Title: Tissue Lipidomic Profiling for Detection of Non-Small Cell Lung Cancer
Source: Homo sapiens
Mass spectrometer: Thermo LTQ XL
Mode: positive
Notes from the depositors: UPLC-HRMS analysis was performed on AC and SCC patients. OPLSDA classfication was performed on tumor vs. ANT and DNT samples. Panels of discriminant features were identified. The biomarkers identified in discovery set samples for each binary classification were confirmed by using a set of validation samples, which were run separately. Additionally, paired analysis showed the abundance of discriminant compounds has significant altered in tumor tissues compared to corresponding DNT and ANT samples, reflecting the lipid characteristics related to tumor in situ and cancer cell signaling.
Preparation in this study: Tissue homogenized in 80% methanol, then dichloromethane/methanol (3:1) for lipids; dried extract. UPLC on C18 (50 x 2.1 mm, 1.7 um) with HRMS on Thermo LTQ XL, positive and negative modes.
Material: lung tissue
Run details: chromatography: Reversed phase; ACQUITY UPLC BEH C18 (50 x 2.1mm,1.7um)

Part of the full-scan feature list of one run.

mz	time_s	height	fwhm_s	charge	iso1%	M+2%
601.5191	212	1.0e6	30	-	-	-
920.6704	212	9.1e5	11	-	-	-
433.3673	212	9.0e5	10	-	-	-
563.4292	212	8.2e5	5	-	-	-
912.5788	212	7.7e5	15	-	-	-
407.4358	212	7.6e5	8	-	-	-
434.3746	212	7.3e5	11	-	-	-
644.5819	212	7.2e5	8	-	-	-
802.5217	213	5.3e6	20	1	52	-
786.5266	213	4.3e6	22	1	54	-
741.5249	213	2.8e6	36	-	-	-
936.5796	213	1.6e6	11	1	63	-
658.5264	213	1.3e6	27	-	-	-
545.4192	213	1.2e6	8	-	-	-
843.5154	213	1.1e6	8	-	-	-
516.4255	213	1.1e6	10	-	-	-
436.4144	213	1.0e6	8	-	-	-
454.4250	213	7.8e5	6	-	-	-
653.4400	213	7.6e5	8	-	-	-
846.5480	214	8.0e6	13	1	47	-
762.5055	214	3.8e6	13	1	64	-
906.5688	214	3.2e6	29	-	-	-
860.5412	214	2.5e6	11	-	-	-
826.5571	214	2.0e6	28	-	-	-
868.6047	214	2.0e6	87	-	-	-
453.3247	214	1.3e6	134	-	-	-
834.5417	214	1.2e6	23	-	-	-
556.4365	214	1.1e6	9	-	-	-
769.5006	214	1.1e6	26	-	-	-
883.5323	214	7.3e5	16	-	-	-
559.4366	214	6.9e5	20	-	-	-
901.5425	216	3.5e6	9	1	55	-
885.5473	216	2.0e6	11	-	-	-
435.4670	216	1.2e6	9	-	-	-
862.6101	216	1.0e6	55	-	-	-
388.3934	216	9.0e5	76	-	-	-
463.3778	216	7.7e5	22	-	-	-
673.5273	217	8.1e6	13	1	40	-
354.4090	217	2.8e6	17	1	25	-
808.5471	217	2.1e6	78	-	-	-
433.4513	217	9.5e5	16	-	-	-
417.3360	217	8.2e5	13	-	-	-
662.4021	217	6.7e5	8	-	-	-
826.5210	218	2.8e6	12	1	47	-
690.5034	218	1.6e6	19	-	-	-
861.5447	218	1.5e6	10	-	-	-
865.5258	218	7.4e5	30	-	-	-
676.4905	219	7.0e6	21	1	41	9
468.4772	219	4.3e6	14	1	31	-
804.5731	219	3.5e6	15	1	57	92
684.5392	219	2.4e6	19	1	42	-
600.5555	219	2.4e6	12	1	35	-
714.5048	219	2.3e6	51	-	-	-
594.4491	219	1.7e6	13	-	-	-
972.7116	219	1.3e6	72	1	55	-
352.3572	219	1.2e6	9	-	-	-
974.7266	219	1.1e6	81	1	47	-
633.5072	219	1.0e6	18	-	-	-
990.7209	219	9.0e5	91	1	62	-
392.4077	219	7.5e5	11	-	-	-
710.5718	219	6.9e5	31	-	-	-
786.5616	220	3.3e6	44	1	46	-
405.4200	220	2.3e6	14	1	28	-
612.1627	220	1.6e6	11	1	53	-
610.4078	220	1.1e6	17	-	-	-
823.6297	220	1.1e6	12	-	-	-
647.4854	220	9.7e5	19	-	-	-
672.4568	220	7.0e5	9	-	-	-
385.2733	222	4.3e6	18	1	29	-
758.5680	222	3.7e6	13	1	58	-
726.5063	222	2.5e6	36	1	41	-
548.4071	222	1.6e6	13	-	-	-
698.5121	222	1.5e6	12	1	37	-
828.5719	222	1.2e6	19	1	68	-
419.3517	222	1.1e6	10	-	-	-
761.5510	222	9.3e5	13	-	-	-
700.4902	222	8.7e5	30	-	-	-
789.5200	222	7.5e5	9	-	-	-
536.5034	224	8.2e6	25	1	40	-
800.5404	224	7.1e6	52	1	46	-
783.5720	224	5.6e6	24	-	-	-
819.5165	224	3.0e6	17	-	-	-
522.3923	224	2.1e6	13	1	31	-
642.5318	224	2.1e6	19	-	-	-
732.5147	224	2.0e6	39	-	-	-
795.5847	224	1.1e6	19	-	-	-
811.5665	224	1.0e6	59	-	-	-
689.4956	224	9.0e5	44	-	-	-
725.5330	224	8.1e5	33	-	-	-
668.5446	226	3.9e6	27	1	49	-
750.5639	226	1.6e6	10	1	49	-
671.4866	226	1.3e6	7	-	-	-
664.5141	226	1.2e6	18	1	58	-
605.4758	226	1.0e6	14	-	-	-
214.1800	226	7.4e5	106	-	-	-
715.5076	228	1.5e6	42	-	-	-
618.4854	228	1.5e6	12	1	48	-
801.5051	228	1.4e6	18	-	-	-
368.3883	228	1.3e6	12	-	-	-
788.5769	228	1.2e6	44	-	-	-
